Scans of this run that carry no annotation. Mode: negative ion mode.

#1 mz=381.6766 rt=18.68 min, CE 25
strong (>30%): 254.7727
medium (5-30%): 126.9033
weak (<5%): 78.9991 110.9250

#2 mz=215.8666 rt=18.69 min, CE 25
strong (>30%): 125.8714 144.0071 157.8612

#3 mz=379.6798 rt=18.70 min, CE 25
strong (>30%): 252.7758
medium (5-30%): 126.9033
weak (<5%): 379.6803

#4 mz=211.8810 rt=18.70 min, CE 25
strong (>30%): 126.9031
medium (5-30%): 211.8808

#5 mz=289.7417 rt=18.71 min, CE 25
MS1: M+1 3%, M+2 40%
strong (>30%): 162.8372
weak (<5%): 177.9117 289.7416

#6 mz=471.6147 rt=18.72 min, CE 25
strong (>30%): 344.7105
medium (5-30%): 97.0640 255.2304
weak (<5%): 113.0225 126.9032 159.0641 215.0902 233.1009 344.6615

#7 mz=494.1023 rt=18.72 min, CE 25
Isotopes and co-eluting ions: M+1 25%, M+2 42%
strong (>30%): 456.1284 458.1260 494.1016
medium (5-30%): 220.8513 222.8470
weak (<5%): 77.9370 89.0160 90.0386

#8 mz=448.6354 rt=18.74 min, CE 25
strong (>30%): 126.9030 448.6363
medium (5-30%): 230.4182 301.5349
weak (<5%): 112.1571 293.7670

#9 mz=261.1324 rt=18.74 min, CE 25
strong (>30%): 125.0956 126.9032 187.0956 261.1334
weak (<5%): 87.0689 144.8803 144.9967 147.0441 159.0645 202.9403 222.8410

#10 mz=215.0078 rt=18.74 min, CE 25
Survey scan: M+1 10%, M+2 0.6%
strong (>30%): 215.0078
weak (<5%): 214.9582

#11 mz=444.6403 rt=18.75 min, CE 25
strong (>30%): 126.9032
medium (5-30%): 110.9244
weak (<5%): 86.9126 113.0230

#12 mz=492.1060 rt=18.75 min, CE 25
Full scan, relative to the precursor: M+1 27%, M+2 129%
strong (>30%): 456.1287 492.1056
medium (5-30%): 220.8513
weak (<5%): 144.8860 182.8203 412.3493

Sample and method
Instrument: Thermo Q Exactive Plus Orbitrap
Preparation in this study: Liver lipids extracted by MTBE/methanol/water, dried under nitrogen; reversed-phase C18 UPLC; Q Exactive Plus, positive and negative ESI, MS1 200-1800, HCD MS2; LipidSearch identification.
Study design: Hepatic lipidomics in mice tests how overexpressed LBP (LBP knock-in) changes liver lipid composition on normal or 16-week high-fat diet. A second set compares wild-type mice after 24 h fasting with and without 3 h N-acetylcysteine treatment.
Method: negative mode, reversed phase C18
Run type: pooled QC
Sample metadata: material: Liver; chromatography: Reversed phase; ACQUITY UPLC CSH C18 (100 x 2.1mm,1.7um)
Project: Lipidomics study on the effect of LBP protein on hepatic lipid composition in mice
Accession: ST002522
